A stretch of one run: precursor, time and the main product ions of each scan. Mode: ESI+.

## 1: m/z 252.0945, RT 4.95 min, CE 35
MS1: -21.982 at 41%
73.0400=85,
118.8401=85,
125.9778=98,
154.1074=97,
168.9811=91,
194.8667=95,
252.0943=999

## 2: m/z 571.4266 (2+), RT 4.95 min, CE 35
133.0851=999,
173.4581=790,
173.4671=158,
177.1111=452,
221.1373=163,
428.7628=250,
563.4142=230,
654.4153=156,
906.7014=158,
949.7153=139

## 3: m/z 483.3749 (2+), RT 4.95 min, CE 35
133.0846=999,
147.3486=783,
147.3578=752,
147.3672=676,
173.4598=919,
177.1114=562,
258.5683=497,
283.1733=560,
608.1624=497,
949.4067=578

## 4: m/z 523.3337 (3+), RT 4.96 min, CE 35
133.0852=999,
173.4566=433,
173.4648=317,
177.1109=530,
199.1246=329,
221.1386=209,
242.6387=234,
358.1613=253,
884.0749=255,
898.2670=237

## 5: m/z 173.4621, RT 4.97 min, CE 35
53.0700=784,
60.0701=688,
86.0597=999,
101.0956=757,
107.8747=733,
135.1726=785

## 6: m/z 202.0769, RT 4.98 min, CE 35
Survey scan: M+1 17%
59.8871=39,
101.9981=32,
102.0907=33,
105.0921=31,
140.1555=36,
167.0916=33,
202.0767=999

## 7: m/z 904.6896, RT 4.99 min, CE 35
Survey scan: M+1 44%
110.0119=447,
134.9235=666,
215.7517=752,
241.1398=971,
327.3241=883,
337.0644=779,
341.3408=963,
347.2890=979,
437.1232=999,
892.8880=881

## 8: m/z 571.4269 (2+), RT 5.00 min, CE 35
133.0852=573,
134.0884=90,
173.4621=999,
177.1112=380,
221.1374=114,
307.5321=88,
428.7608=166,
460.6577=84,
563.4122=107,
791.0062=105

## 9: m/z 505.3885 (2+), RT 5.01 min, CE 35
133.0851=946,
173.4598=999,
177.1111=497,
199.1245=276,
221.1372=292,
243.1511=206,
341.3409=227,
362.2230=425,
503.3025=245,
548.1924=213

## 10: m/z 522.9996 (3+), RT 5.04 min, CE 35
133.0852=293,
173.4535=155,
173.4604=999,
173.4680=136,
177.1116=227,
441.0982=100,
566.4290=96,
716.1862=95,
990.2882=99,
1328.2552=114

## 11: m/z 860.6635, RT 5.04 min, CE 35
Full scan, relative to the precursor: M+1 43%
106.9702=487,
119.8523=538,
123.9268=584,
218.0096=766,
296.8661=766,
407.6929=854,
576.4862=863,
677.8748=813,
684.6680=999,
786.5607=718

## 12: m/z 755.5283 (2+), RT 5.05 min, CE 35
133.0852=228,
173.4621=999,
177.1112=101,
412.8010=90,
419.4923=97,
428.5764=83,
434.1613=84,
892.6487=91,
914.2624=89,
1128.8748=88

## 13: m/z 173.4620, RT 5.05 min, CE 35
50.7929=194,
51.0626=194,
56.9526=188,
59.0051=182,
64.3084=194,
114.4309=181,
122.7628=215,
141.7314=199,
151.7451=184,
173.4660=999

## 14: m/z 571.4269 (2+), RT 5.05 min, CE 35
133.0852=799,
173.4561=999,
173.4657=823,
177.1109=388,
221.1372=284,
428.7616=249,
469.0036=268,
514.2245=606,
876.2550=252,
950.7331=302

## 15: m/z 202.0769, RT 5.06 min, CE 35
60.0901=33,
83.9605=31,
147.1038=31,
202.0768=999

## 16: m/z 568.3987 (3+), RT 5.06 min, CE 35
147.3462=595,
147.3567=748,
147.3642=816,
147.3726=555,
173.4606=999,
177.1111=816,
487.4846=538,
551.4481=934,
1175.4490=555,
1210.8796=585

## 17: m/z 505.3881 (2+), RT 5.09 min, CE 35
133.0803=97,
133.0852=628,
173.4613=999,
177.1112=220,
181.0090=161,
199.1245=130,
223.0243=88,
338.5349=98,
362.2210=339,
547.3312=118

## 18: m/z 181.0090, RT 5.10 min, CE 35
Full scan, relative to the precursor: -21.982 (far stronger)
54.9241=136,
72.6470=129,
73.3632=116,
95.7545=123,
100.9306=134,
114.3428=124,
117.5617=148,
173.4579=999,
173.4670=181,
181.0089=373

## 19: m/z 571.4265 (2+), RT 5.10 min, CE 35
133.0852=999,
173.4550=563,
173.4647=781,
177.1114=453,
197.3149=159,
221.1369=225,
421.9758=166,
428.7619=170,
514.2249=445,
563.9171=206

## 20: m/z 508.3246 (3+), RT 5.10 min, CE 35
133.0853=539,
149.3383=109,
156.3816=104,
173.4581=999,
174.4545=105,
177.1112=302,
199.1245=181,
482.9126=127,
491.4289=555,
574.9514=148

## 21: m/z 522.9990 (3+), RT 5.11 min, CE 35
133.0852=858,
159.0272=272,
173.4624=999,
177.1115=688,
207.7120=197,
388.8815=238,
414.9513=242,
449.3257=238,
827.3628=235,
1481.6295=292

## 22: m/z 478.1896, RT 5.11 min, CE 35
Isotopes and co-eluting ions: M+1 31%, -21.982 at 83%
94.0814=27,
137.0833=23,
150.9424=25,
280.1248=69,
337.1474=36,
361.1464=38,
478.1890=999

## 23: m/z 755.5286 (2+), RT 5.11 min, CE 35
133.0852=434,
173.4559=999,
173.4661=830,
196.6039=193,
216.4505=173,
336.4483=209,
705.3790=265,
730.5645=191,
757.0435=181,
1247.0706=218

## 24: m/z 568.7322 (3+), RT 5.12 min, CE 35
159.0268=157,
173.4552=539,
173.4647=999,
551.4507=236,
966.5936=156,
1236.4164=144,
1301.1930=152,
1432.6836=145,
1485.7526=154,
1676.0916=145

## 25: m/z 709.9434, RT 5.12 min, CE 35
84.0887=157,
89.0598=999,
99.9826=194,
100.0635=153,
133.0862=921,
177.1124=221,
404.0904=156,
474.9790=164,
668.6340=176,
672.8763=189

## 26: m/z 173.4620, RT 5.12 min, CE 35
50.6538=325,
50.8829=492,
72.2642=346,
82.4410=339,
88.2461=364,
88.3011=401,
91.5290=359,
136.2656=378,
166.2651=370,
173.4584=999

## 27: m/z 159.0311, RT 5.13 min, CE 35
51.5385=833,
52.1036=814,
53.2685=793,
55.4720=825,
68.5707=883,
77.3978=999,
91.7103=788,
113.6340=844,
122.5352=957,
125.0571=792

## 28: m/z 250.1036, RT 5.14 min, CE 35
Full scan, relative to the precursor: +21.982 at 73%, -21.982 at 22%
114.0656=999

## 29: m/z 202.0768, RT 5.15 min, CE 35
53.2112=33,
73.8785=30,
80.7421=30,
147.3379=35,
147.3487=46,
147.3563=59,
147.3675=46,
147.3770=35,
173.4607=67,
202.0767=999

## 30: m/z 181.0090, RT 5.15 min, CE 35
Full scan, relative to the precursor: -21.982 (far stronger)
61.8887=327,
75.8993=326,
147.1119=368,
181.0085=999

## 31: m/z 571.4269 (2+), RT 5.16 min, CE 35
133.0851=916,
173.4579=999,
173.4671=177,
177.1113=443,
234.9794=153,
440.6793=139,
494.7244=154,
514.2281=184,
558.6387=144,
708.8177=163

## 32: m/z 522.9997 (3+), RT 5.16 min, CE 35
133.0852=688,
173.4644=999,
177.1115=345,
221.1376=420,
247.2764=221,
298.0338=267,
400.5444=215,
419.9291=216,
1286.4219=228,
1290.9158=256

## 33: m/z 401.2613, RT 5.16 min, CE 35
89.0593=999,
95.9071=373,
120.8971=361,
133.0849=411,
226.8654=411

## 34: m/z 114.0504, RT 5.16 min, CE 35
72.0440=425,
86.0708=999

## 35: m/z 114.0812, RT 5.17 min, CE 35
72.0440=479,
86.0708=999

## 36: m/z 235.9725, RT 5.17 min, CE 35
54.9453=743,
155.0192=693,
155.0654=836,
161.1355=999,
174.0177=783,
174.9482=737,
235.9730=746

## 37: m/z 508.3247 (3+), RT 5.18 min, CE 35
133.0851=819,
173.4563=645,
173.4654=414,
177.1115=471,
280.3010=248,
306.3268=231,
395.3630=325,
491.4294=999,
635.8888=270,
1063.9165=296

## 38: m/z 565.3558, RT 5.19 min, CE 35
83.8696=386,
89.0591=999,
105.0693=958,
131.1357=343,
133.0851=414,
177.1112=421,
186.1817=364,
271.7037=348,
310.3096=544,
342.9883=356

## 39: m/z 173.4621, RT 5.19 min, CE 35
59.0601=490,
89.3925=372,
120.4483=362,
131.9305=393,
147.3396=480,
147.3509=592,
147.3601=999,
147.3704=477,
168.8214=441,
173.4604=697

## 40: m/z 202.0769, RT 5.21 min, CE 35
124.8529=31,
192.0275=29,
202.0768=999

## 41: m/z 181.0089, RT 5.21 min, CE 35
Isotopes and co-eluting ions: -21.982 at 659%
50.3830=466,
70.7985=447,
96.7376=419,
102.3969=454,
105.4533=542,
152.0830=483,
156.4404=492,
173.4568=925,
173.4652=999,
176.9338=469

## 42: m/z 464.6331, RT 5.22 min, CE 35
89.0591=999,
133.0853=796,
158.0227=387,
314.0579=405,
318.1679=375

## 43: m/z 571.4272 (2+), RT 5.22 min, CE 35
133.0851=999,
147.3576=381,
147.3670=401,
147.3770=222,
173.4637=260,
177.1111=524,
199.1242=212,
249.0822=219,
468.8774=242,
507.8547=204

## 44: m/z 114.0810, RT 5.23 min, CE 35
72.0439=320,
86.0707=999,
104.0813=72

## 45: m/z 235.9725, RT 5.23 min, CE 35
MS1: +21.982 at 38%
96.0135=477,
102.0908=882,
103.0941=590,
134.1167=465,
161.1355=999

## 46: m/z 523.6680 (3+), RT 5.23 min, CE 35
133.0851=201,
173.4541=249,
173.4635=999,
177.1118=128,
221.1374=100,
381.6600=99,
516.5038=93,
684.9675=99,
1119.1466=95,
1176.9370=99

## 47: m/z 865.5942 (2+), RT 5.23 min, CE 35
147.3472=651,
147.3563=999,
147.3656=778,
173.4607=862,
177.1111=564,
480.8736=607,
513.9060=552,
918.5165=568,
1409.7402=532,
1641.3557=622

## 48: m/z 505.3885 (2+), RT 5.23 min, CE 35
133.0852=999,
173.4573=551,
173.4663=287,
177.1112=467,
221.1377=334,
243.1505=203,
385.2728=218,
503.3052=299,
547.3323=215,
652.4135=236

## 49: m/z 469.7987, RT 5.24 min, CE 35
79.9780=291,
80.0707=305,
89.0591=999,
133.0859=315,
170.1032=289,
177.1117=348,
333.1162=320,
371.1248=328,
379.7635=365,
432.5108=377

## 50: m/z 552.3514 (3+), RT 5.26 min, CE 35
147.3512=480,
147.3599=512,
147.3692=353,
147.3784=337,
173.4612=483,
177.1112=702,
221.1376=419,
364.5576=333,
371.2314=360,
535.4545=999

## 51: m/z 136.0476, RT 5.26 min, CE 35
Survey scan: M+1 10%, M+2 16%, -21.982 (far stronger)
51.8949=198,
59.0854=184,
71.0538=201,
88.0650=199,
136.0493=999

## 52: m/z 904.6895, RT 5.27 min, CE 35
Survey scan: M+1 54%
115.0616=483,
120.9552=556,
133.0852=908,
191.2158=663,
206.1623=739,
239.8593=842,
261.2631=806,
445.2903=786,
851.9276=899,
873.2955=999

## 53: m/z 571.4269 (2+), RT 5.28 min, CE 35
133.0853=867,
173.4556=672,
173.4648=999,
177.1112=422,
221.1367=188,
422.5597=192,
793.1488=190,
849.9720=194,
892.8580=189,
983.6083=185

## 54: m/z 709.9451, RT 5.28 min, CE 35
87.0441=341,
89.0599=999,
133.0863=686,
177.1127=413,
196.8528=143,
221.1382=182,
346.6552=131,
509.1728=138,
608.4011=141,
644.6761=147

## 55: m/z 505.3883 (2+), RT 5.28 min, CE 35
133.0853=999,
173.4621=844,
177.1115=560,
221.1374=233,
322.2491=201,
362.2214=424,
362.7223=258,
398.7077=197,
570.0926=223,
874.0583=218

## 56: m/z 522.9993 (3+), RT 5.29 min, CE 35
133.0852=448,
173.4535=228,
173.4627=999,
177.1111=208,
221.1372=226,
266.6341=123,
488.9285=126,
563.8126=119,
618.6499=120,
1398.2065=130

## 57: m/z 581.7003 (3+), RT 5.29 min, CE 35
147.3495=640,
147.3597=781,
147.3671=936,
173.4627=764,
177.1114=999,
221.1379=679,
282.2786=781,
537.5336=848,
700.7425=583,
1474.4309=676

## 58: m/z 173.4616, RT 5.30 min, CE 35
50.8575=814,
54.3829=873,
55.0651=999,
68.4226=816,
77.8305=850,
80.3821=947,
90.4800=768,
105.9245=940,
108.5531=874,
149.8033=900

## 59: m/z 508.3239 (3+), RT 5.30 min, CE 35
133.0852=600,
173.4551=528,
173.4646=999,
177.1112=329,
193.2607=189,
221.1372=203,
491.4298=591,
569.2467=177,
1002.5286=184,
1264.3241=194

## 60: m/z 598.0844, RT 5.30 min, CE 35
80.0541=257,
87.0434=310,
89.0591=999,
102.0670=377,
123.1484=262,
133.0854=547,
177.1113=465,
199.1248=283,
470.0453=323,
510.3815=266

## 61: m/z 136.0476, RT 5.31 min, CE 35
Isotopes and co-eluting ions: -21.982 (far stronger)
50.7620=272,
57.7505=307,
59.1759=325,
71.5871=310,
113.6951=328,
136.0492=999

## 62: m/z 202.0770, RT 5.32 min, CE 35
63.3971=32,
69.5869=31,
106.7160=38,
127.6748=32,
134.6580=42,
136.6151=32,
142.8727=35,
173.4569=34,
179.4347=39,
202.0769=999

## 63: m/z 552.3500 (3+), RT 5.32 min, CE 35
147.3447=293,
147.3527=413,
147.3621=308,
147.3719=360,
173.4617=419,
177.1112=373,
535.4549=999,
782.2032=230,
1109.5569=230,
1293.2390=233

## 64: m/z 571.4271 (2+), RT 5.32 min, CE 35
133.0852=617,
173.4614=999,
177.1114=210,
221.1364=207,
322.8339=121,
428.2605=122,
563.4166=181,
782.1263=125,
861.2814=122,
1136.1066=139

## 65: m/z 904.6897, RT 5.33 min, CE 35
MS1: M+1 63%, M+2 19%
133.0853=999,
177.1112=902,
365.8674=819,
374.7874=783,
391.6950=907,
407.0105=755,
446.0225=992,
499.0475=918,
512.8523=804,
717.4445=817

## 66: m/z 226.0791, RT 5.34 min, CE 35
60.0809=551,
103.0303=533,
133.9451=704,
182.0093=521,
226.0787=999

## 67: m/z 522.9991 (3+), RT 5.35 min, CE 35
133.0852=999,
147.3583=380,
147.3676=342,
147.3761=312,
173.4619=419,
177.1113=642,
221.1373=397,
577.7172=262,
578.9797=264,
1291.6360=264

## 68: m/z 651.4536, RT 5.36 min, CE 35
87.0437=393,
89.0592=999,
106.9862=356,
133.0853=690,
178.8312=308,
418.2219=327,
445.0120=300,
465.8104=348

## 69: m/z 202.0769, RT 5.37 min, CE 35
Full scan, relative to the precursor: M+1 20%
63.9478=28,
73.0287=31,
164.0028=33,
202.0768=999

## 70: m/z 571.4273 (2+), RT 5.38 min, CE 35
117.0903=170,
133.0853=999,
173.4610=616,
177.1113=555,
199.1238=269,
221.1377=281,
341.3397=169,
563.4176=167,
608.7785=171,
949.7216=170

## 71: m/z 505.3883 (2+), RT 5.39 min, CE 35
133.0853=575,
173.4597=999,
177.1114=369,
221.1376=254,
362.2212=157,
521.0814=134,
547.3303=118,
591.3551=212,
836.7380=128,
854.9202=123

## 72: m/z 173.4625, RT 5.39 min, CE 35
62.3459=861,
84.5409=840,
101.2354=807,
128.7598=867,
134.7223=913,
141.8796=999

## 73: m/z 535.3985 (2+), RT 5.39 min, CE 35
133.0852=242,
173.4605=999,
177.1118=169,
186.9710=131,
306.0440=105,
326.8539=152,
340.7959=106,
423.3045=121,
471.7950=143,
708.1851=112

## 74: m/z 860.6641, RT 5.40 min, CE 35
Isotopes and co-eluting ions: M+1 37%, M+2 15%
102.9908=372,
133.0854=917,
143.1337=507,
287.3322=727,
844.6382=999

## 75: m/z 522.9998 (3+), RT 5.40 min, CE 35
133.0852=211,
173.4534=233,
173.4625=999,
177.1115=260,
378.8606=138,
407.4421=104,
451.8638=114,
499.9155=115,
644.6800=136,
868.6802=116

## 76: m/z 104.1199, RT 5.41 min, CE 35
58.0648=364,
59.0727=58,
60.0805=999

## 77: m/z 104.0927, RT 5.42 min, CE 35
58.0648=276,
59.0726=53,
60.0804=999

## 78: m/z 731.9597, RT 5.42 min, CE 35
87.0443=486,
89.0598=999,
114.9551=150,
133.0861=834,
177.1122=312,
180.0235=164,
365.6972=195,
495.6693=196,
539.6776=165

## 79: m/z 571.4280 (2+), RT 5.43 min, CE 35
133.0851=579,
173.4548=391,
173.4642=999,
177.1113=376,
461.7250=138,
469.4034=155,
582.3332=142,
823.2772=141,
949.7319=170,
1058.2340=137

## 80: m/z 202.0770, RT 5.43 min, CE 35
85.0890=32,
91.9375=30,
141.0488=30,
175.2188=29,
202.0768=999

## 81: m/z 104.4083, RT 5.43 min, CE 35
58.0648=260,
59.0727=51,
60.0804=999

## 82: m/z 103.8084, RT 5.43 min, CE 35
58.0648=291,
59.0726=61,
60.0804=999

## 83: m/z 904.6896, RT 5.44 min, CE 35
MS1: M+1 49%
107.0639=446,
133.0853=651,
183.8465=648,
188.8836=619,
214.1161=596,
249.9887=634,
293.3594=803,
298.2414=920,
686.3682=999,
746.8302=751

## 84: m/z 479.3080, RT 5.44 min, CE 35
133.0852=999,
249.2159=709,
298.0158=738,
407.3260=901

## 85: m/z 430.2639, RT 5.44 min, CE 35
96.1187=839,
118.9265=858,
124.8436=999,
305.3555=905,
406.0463=754,
425.9955=904

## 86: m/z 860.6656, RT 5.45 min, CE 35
124.0894=640,
133.0851=703,
135.1416=702,
199.2534=695,
234.9435=774,
271.7974=758,
386.4743=917,
458.9799=830,
531.0223=879,
847.5222=999

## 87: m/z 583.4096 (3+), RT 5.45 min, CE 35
173.4610=999,
228.2182=238,
415.5488=234,
433.4070=229,
461.0662=229,
599.8506=276,
870.7522=294,
940.7783=240,
1087.1284=259,
1589.0925=265

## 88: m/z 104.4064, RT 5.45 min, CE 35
58.0648=301,
59.0726=67,
60.0804=999

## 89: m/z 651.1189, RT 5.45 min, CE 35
89.0593=170,
90.6630=83,
91.3852=84,
102.6743=86,
133.0855=137,
173.4604=999,
281.3720=92,
292.7202=88

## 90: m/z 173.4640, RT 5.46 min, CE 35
54.9059=63,
80.2669=65,
81.4156=59,
85.3422=57,
88.5960=65,
114.2018=63,
153.9156=68,
160.8516=62,
173.4607=999

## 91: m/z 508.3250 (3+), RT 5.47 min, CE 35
133.0851=999,
147.3382=423,
147.3569=894,
147.3758=391,
173.4574=552,
173.4643=475,
177.1116=390,
221.1373=488,
317.9713=400,
491.4289=498

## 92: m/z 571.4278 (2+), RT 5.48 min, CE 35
133.0852=940,
173.4605=999,
177.1114=481,
196.1185=244,
199.1241=304,
423.5860=246,
582.3855=266,
683.0012=272,
696.4411=303,
962.5948=279

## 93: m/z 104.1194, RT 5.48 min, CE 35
58.0648=279,
59.0726=55,
60.0804=999

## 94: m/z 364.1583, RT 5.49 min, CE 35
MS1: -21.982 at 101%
71.0211=69,
73.0615=68,
98.9431=57,
120.0802=62,
151.1189=57,
252.1865=70,
364.1581=999

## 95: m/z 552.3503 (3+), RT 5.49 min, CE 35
173.4607=999,
177.1111=337,
221.1366=187,
229.6515=160,
372.5844=159,
469.4207=160,
506.0321=165,
535.4543=504,
1197.4269=186,
1211.9749=168

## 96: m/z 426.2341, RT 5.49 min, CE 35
70.0647=999,
114.0375=134,
161.0084=128,
180.8250=142,
183.1480=255,
267.7178=140,
296.1234=413,
366.6905=153

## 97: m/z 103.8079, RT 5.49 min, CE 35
58.0648=283,
59.0726=61,
60.0804=999

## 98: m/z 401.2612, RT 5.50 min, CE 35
81.8710=440,
89.0592=999,
211.2357=482,
266.0811=658,
297.2952=487

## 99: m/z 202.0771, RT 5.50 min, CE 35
60.9333=32,
66.9966=31,
69.9966=30,
84.9751=36,
115.8990=39,
137.9656=29,
160.8572=31,
180.9832=40,
202.0768=999

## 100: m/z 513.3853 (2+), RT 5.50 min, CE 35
133.0851=918,
147.3491=751,
147.3582=996,
173.4566=999,
173.4641=821,
467.8960=599,
618.6516=683,
639.7832=606,
732.6485=634,
984.9582=736

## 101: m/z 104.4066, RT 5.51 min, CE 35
58.0648=222,
59.0726=43,
60.0804=999

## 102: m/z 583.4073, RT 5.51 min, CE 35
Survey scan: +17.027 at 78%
85.0974=350,
89.0593=999,
93.9826=319,
117.0904=327,
133.0852=536,
136.1096=365,
183.8127=352,
230.7974=358,
246.8195=365,
512.8397=352

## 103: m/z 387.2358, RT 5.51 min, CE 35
86.9464=752,
291.1509=743,
300.0700=999,
328.6965=798

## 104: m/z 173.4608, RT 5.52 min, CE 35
64.8413=98,
65.7717=95,
75.6300=102,
88.6194=89,
92.5778=107,
94.5320=90,
126.1809=105,
173.4621=999

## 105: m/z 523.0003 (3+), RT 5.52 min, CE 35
133.0853=999,
147.3504=538,
147.3597=725,
147.3693=441,
173.4596=735,
177.1112=695,
221.1371=382,
239.0104=404,
788.2846=421,
1531.2148=385

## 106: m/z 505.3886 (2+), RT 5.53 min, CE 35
133.0853=999,
173.4601=311,
176.6750=207,
177.1114=472,
408.9043=222,
470.8706=203,
497.3755=236,
503.3059=225,
560.9535=215,
597.3553=205

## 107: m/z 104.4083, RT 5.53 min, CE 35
58.0648=268,
59.0726=70,
60.0804=999

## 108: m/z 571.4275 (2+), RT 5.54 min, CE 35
133.0851=846,
134.0883=286,
173.4615=999,
177.1113=912,
217.4162=295,
428.7631=333,
437.2770=355,
563.4158=334,
684.2146=280,
932.2876=263

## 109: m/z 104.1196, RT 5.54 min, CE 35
58.0648=249,
59.0726=73,
60.0804=999

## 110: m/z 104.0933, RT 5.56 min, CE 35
58.0648=452,
59.0726=81,
60.0804=999

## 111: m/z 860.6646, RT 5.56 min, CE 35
92.9190=654,
107.9940=689,
111.9430=805,
115.9114=794,
118.8506=659,
131.9262=857,
133.0852=999,
160.0889=916

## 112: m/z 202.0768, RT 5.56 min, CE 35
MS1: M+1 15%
62.5014=31,
69.3018=27,
71.0560=30,
80.8204=29,
85.0143=30,
127.4597=29,
149.7745=31,
173.4602=144,
186.5278=31,
202.0767=999

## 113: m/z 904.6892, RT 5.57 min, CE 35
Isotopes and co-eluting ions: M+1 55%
133.0853=691,
155.9007=380,
306.0112=511,
330.9634=533,
422.8091=520,
430.4681=549,
493.8047=524,
608.0843=586,
661.0052=565,
888.6662=999

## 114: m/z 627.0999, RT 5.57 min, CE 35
77.9773=458,
89.0592=999,
177.1289=477,
215.0861=428,
327.7981=414,
479.3932=389,
481.5538=435,
514.9729=424,
543.1251=483,
582.1219=472

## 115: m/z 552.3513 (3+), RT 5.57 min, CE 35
173.4567=999,
173.4662=531,
177.1115=290,
199.1240=138,
221.1366=216,
345.4399=139,
535.4564=473,
556.6723=133,
800.6053=127,
1407.3037=140

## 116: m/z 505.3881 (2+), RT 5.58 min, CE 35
133.0851=802,
173.4615=999,
177.1112=355,
199.1241=159,
221.1373=215,
362.2216=278,
362.7268=118,
452.5244=134,
503.3036=138,
981.6558=119

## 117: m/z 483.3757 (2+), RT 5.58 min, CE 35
133.0853=415,
163.5857=107,
173.4620=999,
177.1116=201,
283.1738=180,
340.2079=198,
392.5468=109,
457.8766=122,
623.2067=121,
824.8421=117

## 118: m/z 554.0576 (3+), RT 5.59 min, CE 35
173.4619=999,
177.1113=120,
221.1371=211,
322.8065=122,
368.4189=109,
371.1015=166,
536.4579=156,
703.0825=118,
1534.9463=132,
1649.7299=127

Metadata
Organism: Homo sapiens
Instrument: Obitrap ID-X Tribrid
Material: tibial bone
Method: HILIC, positive ESI, metabolomics
Clinical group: deceased body donor
Decomposition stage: Fresh
Time: 2-10 days (fresh, pre-placement)
Data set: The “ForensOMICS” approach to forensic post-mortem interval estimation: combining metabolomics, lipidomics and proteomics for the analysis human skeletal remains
